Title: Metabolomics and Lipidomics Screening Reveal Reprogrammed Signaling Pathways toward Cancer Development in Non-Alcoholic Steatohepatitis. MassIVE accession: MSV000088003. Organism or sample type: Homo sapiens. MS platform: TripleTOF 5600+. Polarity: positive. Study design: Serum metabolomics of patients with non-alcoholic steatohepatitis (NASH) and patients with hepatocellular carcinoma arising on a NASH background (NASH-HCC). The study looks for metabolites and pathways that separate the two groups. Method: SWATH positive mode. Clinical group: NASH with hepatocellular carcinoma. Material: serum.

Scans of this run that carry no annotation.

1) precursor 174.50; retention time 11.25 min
81.0679 45
84.9611 50
93.0685 69
103.0436 57
105.0688 56
120.0804 84
135.0453 60
149.0240 93
162.1122 100
163.0374 50

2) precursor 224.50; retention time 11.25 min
95.0833 28
149.0219 85
159.0641 35
194.1513 24
203.0591 28
205.1580 100
209.1165 37
212.1641 49
217.1055 33
220.1793 27

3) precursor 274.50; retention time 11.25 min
85.0284 14
121.0295 4
149.0236 100
150.0276 13
201.0451 3
205.0867 6
229.1457 6
239.1537 5
249.1507 3
252.1574 3

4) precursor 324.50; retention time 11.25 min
215.1185 44
255.1123 29
300.2171 20
301.1283 31
310.2031 66
312.2210 25
313.1541 100
314.1584 28
315.1320 77
316.1343 22

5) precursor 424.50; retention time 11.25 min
223.1655 30
277.2117 35
295.1001 28
313.1488 66
341.0154 29
405.2280 73
411.2202 28
412.2854 42
415.1535 41
416.2448 100

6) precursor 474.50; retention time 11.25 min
297.1231 45
341.0223 67
345.1430 33
351.1136 37
369.1171 35
429.0925 64
445.1169 80
446.1193 33
464.2216 100
465.2184 44

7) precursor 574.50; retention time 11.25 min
343.1663 100
551.2338 43
555.2325 45
557.2796 42
559.2497 58
560.3171 67
565.2708 40
567.2079 71
571.2418 51
572.9965 48

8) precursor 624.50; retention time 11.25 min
355.0681 69
430.2956 19
608.2803 18
609.2722 19
610.1862 100
611.1833 71
612.1839 39
613.2012 24
613.3096 31
619.2240 24

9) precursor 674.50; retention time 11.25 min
464.2812 100
651.2775 39
653.2863 85
657.2282 40
657.3510 40
663.2787 41
664.3167 38
667.2715 38
669.2431 55
671.3010 44

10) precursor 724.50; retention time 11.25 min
704.3700 52
706.3389 64
707.3262 90
707.4730 57
709.2488 47
712.1842 63
713.2165 100
721.2031 50
721.2864 46
722.2148 58

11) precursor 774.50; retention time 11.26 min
752.3348 91
753.3306 100
754.2098 61
757.3404 61
758.2217 68
758.3521 63
762.2817 87
769.3577 57
771.2833 64
771.3571 75

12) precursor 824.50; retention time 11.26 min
801.3532 48
802.3854 100
804.4895 50
807.3946 62
809.3204 69
810.6204 57
811.3422 60
813.4427 67
814.4666 48
817.3888 77

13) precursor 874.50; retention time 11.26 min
851.3887 84
852.5104 85
859.4423 71
860.4863 74
860.8511 68
861.4474 85
862.4953 88
864.7172 68
869.4360 100
872.2535 80

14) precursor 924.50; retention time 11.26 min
902.3878 75
905.1684 82
913.4245 64
916.5296 64
917.3118 70
919.4467 85
920.4393 70
921.2339 82
921.4304 76
922.4973 100

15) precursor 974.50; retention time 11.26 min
951.5116 79
952.4550 74
957.1781 76
957.4813 100
958.4417 72
960.4592 81
961.4880 86
962.4930 94
963.5233 69
964.4125 79

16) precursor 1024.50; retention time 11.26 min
657.2228 69
1002.5001 86
1005.5773 78
1008.5335 100
1013.4639 65
1013.6091 65
1015.4249 83
1016.8430 72
1021.5505 68
1022.7825 94

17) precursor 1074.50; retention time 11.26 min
1051.4410 58
1054.6213 56
1061.3452 80
1061.4427 54
1061.5892 63
1063.2499 78
1064.1105 58
1065.5656 100
1068.5775 63
1069.6885 54

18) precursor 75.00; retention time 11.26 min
51.0232 3
53.0008 12
55.0520 7
59.0480 100
60.0479 5
60.0783 4
61.0284 20
68.0488 4
69.0432 22
72.0807 3

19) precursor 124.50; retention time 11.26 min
58.0655 46
59.0487 26
59.0718 15
65.0388 17
70.0654 26
72.0799 13
73.0645 18
86.0579 12
118.0856 100
121.0295 20

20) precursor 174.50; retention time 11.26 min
81.0699 67
84.9597 53
103.0517 63
105.0673 58
120.0806 76
135.0411 71
149.0227 100
159.0642 51
162.1087 81
170.0998 63

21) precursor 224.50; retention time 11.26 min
149.0229 51
149.1309 17
159.0647 25
200.1622 18
205.1586 100
206.1621 23
209.1155 26
212.1657 29
219.1759 19
220.1784 39

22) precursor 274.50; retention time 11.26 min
57.0697 4
85.0285 15
121.0278 5
149.0234 100
150.0262 9
201.0499 4
205.0843 6
229.1458 5
255.1703 3
267.1550 3

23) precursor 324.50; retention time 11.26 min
215.1189 35
255.1153 25
283.1080 25
299.1458 32
301.1251 27
310.2022 38
312.2216 26
313.1565 100
314.1595 26
315.1358 81

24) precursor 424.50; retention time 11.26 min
277.2170 59
295.1030 33
313.1573 77
314.1548 30
385.2124 38
405.2280 100
412.1469 36
412.2733 38
415.1553 30
416.2500 63

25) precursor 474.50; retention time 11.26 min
221.0845 24
314.1727 24
341.0190 47
429.0920 24
445.1228 58
446.1205 23
453.2032 23
454.2036 26
464.2181 100
465.2181 37

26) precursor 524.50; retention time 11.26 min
281.0498 100
282.0497 24
503.1070 44
504.1057 28
504.2712 48
507.1724 27
509.2452 27
514.3023 28
519.1402 28
520.3295 23

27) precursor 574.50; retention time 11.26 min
343.1670 64
553.3401 50
558.3501 50
559.4644 53
561.4858 44
563.2613 95
567.1960 72
569.2997 100
572.3086 57
572.9794 60

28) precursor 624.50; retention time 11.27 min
355.0686 45
356.0711 19
601.3162 16
608.3730 19
609.3010 20
610.1810 100
611.1848 56
612.1835 44
614.1770 18
621.2420 22

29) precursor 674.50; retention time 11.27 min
429.0837 44
464.2871 92
649.2480 40
651.2668 44
653.2911 100
654.2909 45
657.2368 45
664.3087 42
666.3248 43
669.2319 98

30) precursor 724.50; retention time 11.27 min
703.3374 43
705.3031 52
707.3301 100
709.2369 75
710.2612 62
713.3206 51
717.3776 62
719.2195 73
720.2057 49
722.2766 53

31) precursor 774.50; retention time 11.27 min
755.3966 57
757.3577 60
758.2335 100
762.3962 43
764.4570 64
765.0255 41
769.3585 59
770.3597 39
772.3169 37
772.4586 40

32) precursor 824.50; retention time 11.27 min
804.2349 55
808.4826 57
810.1179 61
812.2497 88
815.4180 62
817.4195 100
817.5001 58
819.4337 51
820.4614 51
821.4127 55

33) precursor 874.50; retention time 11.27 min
850.9519 69
855.3794 65
857.5297 58
858.1884 68
860.0326 60
861.4745 60
862.3266 72
862.4844 100
867.1839 68
869.4638 75

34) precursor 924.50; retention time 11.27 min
902.8100 54
905.4598 100
906.4789 68
906.8929 61
908.4870 68
911.3987 86
913.4247 55
914.5003 61
916.5531 63
921.2121 84

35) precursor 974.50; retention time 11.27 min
954.1679 62
955.3802 60
957.5111 67
959.2654 72
961.5095 70
962.5035 92
966.8037 72
967.3778 85
971.0014 75
971.9943 100

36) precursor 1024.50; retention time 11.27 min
1001.4644 71
1006.5786 82
1010.5426 100
1017.9647 83
1019.0162 67
1019.3890 72
1020.5030 72
1021.5931 72
1022.3603 100
1022.5567 89

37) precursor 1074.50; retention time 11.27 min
1051.3147 87
1057.2506 81
1061.4374 84
1063.0834 85
1065.5044 85
1065.6604 97
1066.5355 82
1068.5665 88
1069.2372 85
1069.4194 100

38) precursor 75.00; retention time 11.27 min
51.0218 5
53.0029 13
53.0407 6
55.0433 5
59.0506 100
60.0537 18
60.0812 8
61.0393 12
69.0462 8
70.0657 5

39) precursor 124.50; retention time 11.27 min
59.0486 36
72.0794 20
73.0636 35
89.0558 12
91.0514 13
114.0909 14
116.0632 13
118.0861 100
119.0857 20
122.0692 12

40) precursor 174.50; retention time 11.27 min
70.0658 40
81.0705 36
91.0564 68
120.0826 55
130.0674 38
133.0664 66
135.1060 37
149.0223 100
161.0992 35
162.1151 75

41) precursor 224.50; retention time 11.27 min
145.0978 24
149.0232 75
159.0664 33
203.0653 29
205.1569 100
209.1141 32
212.1630 37
217.1050 27
219.1723 26
220.1798 30

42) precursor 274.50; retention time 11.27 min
85.0286 10
121.0273 4
149.0233 100
150.0258 22
161.0936 5
205.0852 9
217.1101 3
229.1428 6
241.1451 5
270.2823 4

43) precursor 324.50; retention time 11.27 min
215.1163 49
255.1129 31
267.1553 37
297.1207 36
299.1368 75
301.1266 44
310.2030 60
313.1551 89
315.1323 100
316.1358 27

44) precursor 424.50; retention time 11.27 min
112.8939 27
313.1555 64
399.2330 29
405.2207 100
409.1679 26
413.1162 28
413.2820 28
415.1545 30
416.2439 50
417.1573 25

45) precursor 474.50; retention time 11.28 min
147.0669 32
297.1210 34
341.0178 100
429.0935 34
445.1233 68
446.1355 32
447.1211 33
454.2050 33
464.2217 72
465.2310 35

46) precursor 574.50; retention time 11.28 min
343.1665 100
551.2283 61
553.2308 38
563.2955 39
565.2552 50
566.1459 41
567.2081 43
569.3116 52
570.3027 48
572.9847 60

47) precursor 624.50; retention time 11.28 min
355.0713 79
356.0706 27
609.3253 33
610.1786 100
611.1873 50
612.1806 38
613.1924 31
613.3429 22
614.2029 23
621.2397 30

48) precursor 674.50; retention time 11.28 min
429.0903 46
464.2861 81
651.2637 63
653.2845 68
663.2907 57
664.3381 43
665.2654 38
667.2944 47
669.2488 100
671.2859 59

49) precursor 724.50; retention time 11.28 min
561.2584 58
703.2543 71
706.2425 65
707.3069 100
708.3335 54
709.2443 77
710.2521 86
711.2819 59
714.2115 85
719.2200 81

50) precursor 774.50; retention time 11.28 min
751.4305 100
755.3398 75
756.3423 65
757.3951 85
758.2242 96
759.3707 68
767.6246 75
768.3914 68
769.3023 66
771.3932 89

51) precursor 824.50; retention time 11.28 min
802.4198 51
803.3752 73
804.3694 49
805.4449 46
807.3421 66
809.3888 48
813.3797 45
813.4323 100
815.8958 46
817.2764 52

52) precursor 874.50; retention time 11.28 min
852.2648 72
856.3319 68
857.4092 84
859.9431 81
860.5250 96
861.3206 76
864.5068 69
865.4020 73
866.5353 100
872.3522 70

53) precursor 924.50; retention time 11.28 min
907.2593 86
907.4135 85
907.5364 58
911.3629 76
913.3818 60
914.5246 58
916.5392 70
919.4797 100
921.5211 58
922.2242 52

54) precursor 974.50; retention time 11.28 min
951.3886 58
952.3547 76
960.4156 74
961.4873 63
965.5300 58
966.3914 87
966.5381 100
967.0022 74
971.5638 77
972.4800 63

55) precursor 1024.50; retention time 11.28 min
657.2368 43
1001.1567 40
1001.8258 69
1005.4459 40
1007.9544 43
1009.5509 47
1012.5164 41
1021.2660 50
1021.5157 77
1022.3609 100

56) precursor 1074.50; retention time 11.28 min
1051.5953 76
1054.2505 80
1055.3311 80
1055.4391 74
1056.0586 89
1059.8666 89
1067.5536 81
1070.5651 77
1071.5044 100
1072.3424 71

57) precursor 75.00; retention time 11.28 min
51.0228 6
53.0026 16
53.0407 6
58.0642 5
59.0502 100
60.0521 13
60.0800 5
61.0317 19
69.0431 25
70.0647 6

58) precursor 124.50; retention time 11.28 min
58.0657 100
59.0498 28
59.0741 15
65.0389 41
70.0648 16
72.0803 15
77.0389 24
91.0536 18
107.0767 16
118.0843 49

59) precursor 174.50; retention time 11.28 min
81.0710 46
91.0569 61
93.0692 43
120.0812 69
123.1194 44
129.0585 45
135.1058 58
149.0237 100
162.1126 67
163.0416 58

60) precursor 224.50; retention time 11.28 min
149.0234 61
159.0661 34
197.1198 30
203.0589 29
205.1585 100
207.1680 28
209.1138 38
212.1644 50
217.1039 34
220.1837 57

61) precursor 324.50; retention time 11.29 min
215.1161 33
271.1327 23
283.1053 26
299.1370 86
300.2159 23
301.1339 64
310.2000 49
313.1545 100
314.1582 27
315.1281 99

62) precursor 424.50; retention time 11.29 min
223.1510 33
277.2140 35
313.1560 44
385.1963 26
405.2212 100
407.2347 30
412.2821 35
415.1632 31
416.2464 64
417.1732 26

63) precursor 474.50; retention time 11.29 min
221.0843 39
297.1259 38
341.0232 72
342.0240 33
429.0921 54
430.0946 36
445.1232 87
462.1484 38
464.2187 100
465.2233 56

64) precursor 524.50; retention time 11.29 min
281.0514 100
282.0523 33
415.0400 23
503.1091 39
504.2822 43
505.2746 29
507.1664 29
508.1989 24
518.2523 32
519.1373 33

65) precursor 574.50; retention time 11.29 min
343.1653 100
551.2206 59
553.2545 55
561.2993 40
561.3513 40
563.2210 39
565.2200 46
567.2263 70
569.3033 46
570.3253 43

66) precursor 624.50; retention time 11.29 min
303.1717 77
345.1198 28
355.0699 67
609.3227 78
610.1885 100
610.3260 33
611.1908 65
611.3107 25
612.1830 63
622.3513 32

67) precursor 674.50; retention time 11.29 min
464.2872 93
650.3477 74
651.2841 95
653.2866 100
655.3007 81
657.2214 76
664.3114 69
669.2321 88
669.3051 81
671.3072 87

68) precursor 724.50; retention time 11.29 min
608.1355 58
701.3686 56
707.2192 50
707.3184 93
709.2537 82
710.2562 52
713.3297 55
717.2665 79
719.2515 100
722.2648 63

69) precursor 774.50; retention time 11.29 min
752.3235 100
753.3481 82
754.3683 78
755.4209 60
758.2220 78
760.2173 94
768.3016 65
769.4091 63
771.3679 77
772.3579 72

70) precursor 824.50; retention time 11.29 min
801.4151 78
805.3961 56
806.4476 51
808.4730 73
810.3846 47
813.3577 49
813.4126 58
815.6371 51
817.3798 47
822.4419 100

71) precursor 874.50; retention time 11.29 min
579.5277 79
859.3581 75
861.4179 99
863.3883 80
866.4551 87
867.2351 90
867.4385 81
870.5126 84
871.3358 91
872.3405 100

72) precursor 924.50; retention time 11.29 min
903.4230 60
905.5520 83
906.3699 65
911.4220 76
913.4296 81
914.5358 63
917.4567 75
918.4827 86
921.4598 63
922.0070 100

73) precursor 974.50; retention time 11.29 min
951.4892 63
957.4615 80
961.3557 72
961.4648 83
964.5190 86
965.5693 55
967.5319 56
968.1217 61
968.3887 100
972.3089 72

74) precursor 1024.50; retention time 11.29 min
1003.4988 84
1007.4971 76
1010.5570 54
1015.4652 54
1015.8303 64
1016.2297 80
1019.3574 100
1021.5410 74
1022.4531 54
1022.6283 64

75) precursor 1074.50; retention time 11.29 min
366.1348 80
1051.5093 69
1054.7924 72
1059.6501 70
1060.4230 86
1065.5353 99
1066.4420 80
1067.5271 100
1068.6417 87
1069.6365 70

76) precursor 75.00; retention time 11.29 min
53.0014 13
53.0364 7
54.0409 5
58.0647 4
59.0494 100
60.0484 8
60.0803 8
61.0277 3
72.0777 8
73.0606 3

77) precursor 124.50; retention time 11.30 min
58.0655 80
59.0490 49
65.0384 19
70.0636 35
72.0801 29
73.0620 18
77.0400 16
118.0862 100
121.0322 16
122.0966 19

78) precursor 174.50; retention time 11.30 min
73.0659 43
81.0709 54
91.0542 55
120.0828 48
133.1036 44
135.0438 55
149.0254 100
157.0933 61
162.1152 75
163.1262 50

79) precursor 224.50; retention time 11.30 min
129.0696 26
149.0255 100
159.0659 41
200.1688 25
203.0650 26
205.1609 85
209.1192 31
212.1696 31
220.1828 32
222.1143 27

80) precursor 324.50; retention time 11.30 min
212.1041 28
215.1179 39
271.1416 27
299.1366 95
301.1279 51
310.1970 59
312.2119 29
313.1512 63
314.1573 27
315.1327 100

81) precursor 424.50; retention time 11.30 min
313.1571 31
399.2131 24
400.2530 21
403.2360 21
405.2202 100
406.2195 23
409.1879 28
413.1542 27
415.1564 31
416.2408 36

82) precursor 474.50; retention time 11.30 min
147.0636 33
221.0826 37
297.1209 36
341.0152 92
342.0167 42
369.1205 33
429.0880 59
445.1201 87
464.2129 100
465.2228 66

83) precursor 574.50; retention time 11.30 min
327.2248 41
343.1664 100
375.2230 36
553.2430 50
554.2831 37
557.2220 53
560.3260 49
567.1935 67
569.2869 93
572.9965 36

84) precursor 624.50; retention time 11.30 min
180.1006 33
303.1706 70
345.1219 46
355.0672 37
609.3276 100
610.1832 58
610.3291 27
611.1812 42
612.1835 21
622.3494 23

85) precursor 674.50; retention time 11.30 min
464.2828 49
651.2755 41
653.2913 85
657.2348 100
657.3333 29
658.2454 27
666.3163 37
669.2347 81
671.2039 31
671.2855 42

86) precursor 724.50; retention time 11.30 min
704.3858 56
706.3906 54
707.3214 79
709.2469 89
710.2740 100
711.2683 74
712.2407 73
716.1860 51
719.2180 48
722.2931 50

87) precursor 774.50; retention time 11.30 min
750.3878 42
753.2581 34
758.2222 100
759.2089 39
761.2188 40
764.4631 36
766.3879 33
770.3207 50
771.3517 34
772.4309 47

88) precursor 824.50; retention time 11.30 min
803.4532 73
808.4448 82
812.5150 64
813.3845 56
814.3740 60
815.3865 76
817.4587 100
818.4481 62
821.3250 67
822.2345 84

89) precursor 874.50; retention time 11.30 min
579.5489 75
853.3516 99
853.4915 100
859.4850 89
865.2932 76
866.3246 76
866.4249 74
867.4067 94
869.4207 77
870.2374 77

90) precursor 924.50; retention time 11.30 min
901.1757 40
901.3859 54
904.7726 47
906.4835 51
907.4391 50
907.9460 42
908.5426 54
910.5114 45
917.4843 100
922.4821 41

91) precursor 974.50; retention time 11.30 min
951.3586 82
953.3498 74
956.3227 73
958.1003 92
958.5698 75
959.4568 82
960.5469 74
961.3705 65
964.3949 75
969.4691 100

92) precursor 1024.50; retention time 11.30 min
1002.5471 54
1005.4784 72
1009.8904 46
1012.3886 49
1015.4131 57
1016.6351 89
1021.4828 53
1021.5362 47
1022.3654 100
1022.6315 45

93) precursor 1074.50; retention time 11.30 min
1052.4409 66
1052.5277 71
1054.4963 100
1060.3231 72
1060.4028 80
1062.5352 66
1063.5530 72
1065.5485 75
1068.8429 77
1072.4160 67

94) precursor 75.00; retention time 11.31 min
52.0264 8
53.0014 17
53.0382 6
55.0526 9
56.0475 15
59.0485 100
60.0508 11
61.0340 20
69.0432 26
70.0639 22

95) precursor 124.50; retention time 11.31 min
58.0657 54
59.0499 44
59.0734 24
70.0655 24
72.0814 17
73.0645 19
108.0841 17
109.0110 19
118.0867 100
121.0303 20

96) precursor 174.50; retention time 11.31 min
81.0694 37
84.9602 44
93.0665 36
120.0802 68
135.0447 77
149.0240 78
162.1126 100
163.0364 49
163.1132 38
170.0978 53

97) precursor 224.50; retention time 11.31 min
145.1008 31
149.0231 71
151.1096 33
159.0650 39
205.1591 100
207.1617 32
209.1189 34
212.1666 40
217.1047 39
220.1801 66

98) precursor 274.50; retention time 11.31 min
85.0280 5
149.0228 100
150.0251 14
201.0463 3
205.0853 7
229.1410 3
239.1525 3
253.1425 3
270.2829 3
271.1459 3

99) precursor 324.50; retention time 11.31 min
85.0291 28
215.1200 23
241.0942 22
267.1594 21
299.1392 100
309.1111 24
310.2007 24
312.2175 28
313.1541 75
315.1330 52

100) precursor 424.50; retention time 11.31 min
313.1583 23
405.2247 100
406.2229 21
409.1764 22
412.2831 27
414.3033 16
415.2517 15
416.2472 34
419.1917 23
421.2106 26
